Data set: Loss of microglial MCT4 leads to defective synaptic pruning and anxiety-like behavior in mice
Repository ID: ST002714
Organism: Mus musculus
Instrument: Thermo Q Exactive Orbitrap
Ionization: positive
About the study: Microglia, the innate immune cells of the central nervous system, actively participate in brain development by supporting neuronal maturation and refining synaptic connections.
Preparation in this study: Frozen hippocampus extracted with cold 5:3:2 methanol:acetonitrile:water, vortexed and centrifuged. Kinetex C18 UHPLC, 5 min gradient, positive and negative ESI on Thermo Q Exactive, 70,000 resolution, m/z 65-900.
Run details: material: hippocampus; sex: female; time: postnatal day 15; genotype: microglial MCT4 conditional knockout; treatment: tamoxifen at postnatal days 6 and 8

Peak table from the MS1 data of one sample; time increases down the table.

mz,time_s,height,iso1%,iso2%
111.522,36,1.9e5,-,-
91.006,36,1.9e5,-,-
92.541,36,1.8e5,-,-
95.542,36,1.8e5,-,-
162.967,36,1.7e5,-,-
316.987,36,1.6e5,-,-
293.971,36,1.6e5,-,-
299.964,36,1.5e5,-,-
165.513,36,1.5e5,-,-
182.962,36,1.5e5,-,-
294.971,36,1.3e5,-,-
177.996,36,1.3e5,-,-
249.012,36,1.3e5,-,-
106.038,36,1.2e5,-,-
225.996,36,1.2e5,-,-
253.944,36,1.2e5,-,-
195.062,36,1.2e5,-,-
133.975,36,1.2e5,-,-
197.041,36,1.1e5,-,-
268.960,36,1.1e5,-,-
99.044,36,1.1e5,-,-
182.033,36,1.1e5,-,-
214.912,36,9.8e4,-,-
107.001,36,9.7e4,-,-
80.034,36,9.5e4,-,-
216.951,36,9.5e4,-,-
140.526,36,8.6e4,-,-
91.014,36,8.1e4,-,-
172.483,36,6.7e4,-,-
170.030,36,5.5e4,-,-
215.993,36,2.3e5,-,-
109.076,36,2.2e5,-,-
122.521,36,1.8e5,-,-
86.097,36,1.8e5,-,-
65.011,36,1.6e5,-,-
92.043,36,1.3e5,-,-
298.187,36,1.3e5,-,-
282.900,36,1.1e5,-,-
97.032,36,1.1e5,-,-
323.926,36,9.3e4,-,-
318.938,36,8.5e4,-,-
161.970,36,7.9e4,-,-
190.979,36,1.7e5,-,-
192.976,36,1.1e5,-,-
149.953,36,1.1e5,-,-
194.975,36,1.1e5,-,-
174.160,36,8.9e4,-,-
90.005,36,8.0e4,-,-
90.009,36,3.6e5,-,-
121.069,37,5.5e5,-,-
227.114,37,5.1e5,-,-
215.088,37,5.1e5,-,-
298.097,37,4.3e5,-,-
112.555,37,4.0e5,-,-
133.097,37,3.7e5,-,-
198.088,37,3.2e5,-,-
247.038,37,3.2e5,-,-
241.130,37,2.1e5,-,-
237.070,37,1.9e5,-,-
136.062,37,8.0e4,-,-
161.129,37,6.1e5,-,-
288.918,37,4.9e5,-,-
200.041,37,4.9e5,-,-
110.071,37,4.6e5,-,-
236.907,37,4.2e5,-,-
188.176,37,3.7e5,-,-
372.881,37,3.1e5,-,-
204.957,37,2.9e5,-,-
185.069,37,2.3e5,-,-
440.869,37,2.3e5,-,-
246.181,37,2.1e5,-,-
229.155,37,1.7e5,-,-
220.936,37,1.5e5,-,-
180.904,37,1.5e5,-,-
223.025,37,6.0e5,-,-
336.843,37,5.7e5,-,-
205.155,37,4.2e5,-,-
388.856,37,4.1e5,-,-
268.855,37,3.5e5,-,-
194.033,37,2.8e5,-,-
252.882,37,2.4e5,-,-
698.773,38,6.6e5,-,-
580.770,38,6.3e5,-,-
782.734,38,6.2e5,-,-
530.849,38,5.9e5,-,-
564.796,38,5.6e5,-,-
480.834,38,5.3e5,-,-
352.816,38,4.7e5,-,-
231.989,38,4.5e5,-,-
328.885,38,3.9e5,-,-
446.888,38,3.9e5,-,-
201.089,38,3.5e5,-,-
404.830,38,3.3e5,-,-
396.872,38,3.0e5,-,-
488.792,38,2.9e5,-,-
108.949,38,2.9e5,-,-
278.870,38,2.3e5,-,-
420.804,38,2.0e5,-,-
213.075,38,1.7e5,-,-
176.937,38,1.5e5,-,-
284.137,38,1.4e5,-,-
197.101,38,1.1e5,-,-
254.019,39,6.0e5,-,-
152.032,39,5.4e5,-,-
457.971,39,4.8e5,-,-
295.000,39,4.3e5,-,-
238.045,39,4.3e5,-,-
332.029,39,4.1e5,-,-
326.979,39,3.6e5,-,-
91.058,39,6.4e5,-,-
420.015,39,6.3e5,-,-
170.093,39,6.2e5,-,-
400.029,39,6.1e5,-,-
165.509,39,5.6e5,-,-
399.145,39,5.6e5,-,-
451.964,39,5.6e5,-,-
223.075,39,5.3e5,-,-
277.140,39,5.2e5,-,-
648.063,39,5.2e5,-,-
539.052,39,4.9e5,-,-
347.044,39,4.4e5,-,-
105.104,39,3.4e5,-,-
201.019,39,3.0e5,-,-
789.083,39,2.9e5,-,-
485.020,39,2.7e5,-,-
664.065,39,1.9e5,-,-
80.050,39,6.2e5,-,-
149.058,39,6.1e5,-,-
345.982,39,6.1e5,-,-
108.011,39,6.0e5,-,-
261.994,39,6.0e5,-,-
127.022,39,5.8e5,-,-
642.085,39,5.6e5,-,-
270.010,39,5.6e5,-,-
403.011,39,5.6e5,-,-
555.027,39,5.3e5,-,-
173.495,39,4.7e5,-,-
74.024,39,4.7e5,-,-
204.996,39,4.6e5,-,-
253.032,39,4.5e5,-,-
131.034,39,4.3e5,-,-
309.088,39,4.2e5,-,-
272.091,39,3.9e5,-,-
576.977,39,3.8e5,-,-
105.068,39,3.8e5,-,-
330.010,39,3.6e5,-,-
167.049,39,3.5e5,-,-
795.059,39,3.5e5,-,-
288.983,39,3.4e5,-,-
243.074,39,2.8e5,-,-
686.018,39,2.7e5,-,-
103.059,39,2.3e5,-,-
128.071,39,2.2e5,-,-
181.980,39,1.9e5,-,-
306.994,39,1.8e5,-,-
447.067,39,1.8e5,-,-
469.047,39,1.6e5,-,-
398.090,40,6.2e5,-,-
157.061,40,5.9e5,-,-
420.072,40,5.4e5,-,-
279.048,40,4.2e5,-,-
180.506,40,4.2e5,-,-
795.115,40,3.9e5,-,-
295.057,40,3.7e5,-,-
144.028,40,3.6e5,-,-
246.022,40,3.1e5,-,-
276.119,40,5.5e5,-,-
278.145,40,4.2e5,-,-
452.009,40,3.8e5,-,-
121.012,40,3.6e5,-,-
283.045,40,3.5e5,-,-
127.019,40,3.4e5,-,-
315.143,40,3.1e5,-,-
237.971,40,2.3e5,-,-
311.022,40,2.2e5,-,-
326.939,40,1.9e5,-,-
115.050,40,5.3e5,-,-
449.073,40,4.3e5,-,-
326.994,40,3.3e5,-,-
207.998,40,3.2e5,-,-
445.974,40,2.6e5,-,-
205.068,40,1.8e5,-,-
102.066,41,4.6e5,-,-
256.944,41,2.3e5,-,-
218.973,41,1.9e5,-,-
123.515,41,4.0e5,-,-
292.102,41,3.5e5,-,-
158.962,41,3.3e5,-,-
201.991,41,2.5e5,-,-
320.961,41,2.4e5,-,-
112.007,41,2.3e5,-,-
73.065,41,1.7e5,-,-
141.066,41,6.0e5,-,-
222.012,41,5.6e5,-,-
347.025,41,3.4e5,-,-
274.092,41,3.3e5,-,-
318.945,41,3.0e5,-,-
126.017,41,2.6e5,-,-
450.058,41,2.4e5,-,-
151.039,41,1.8e5,-,-
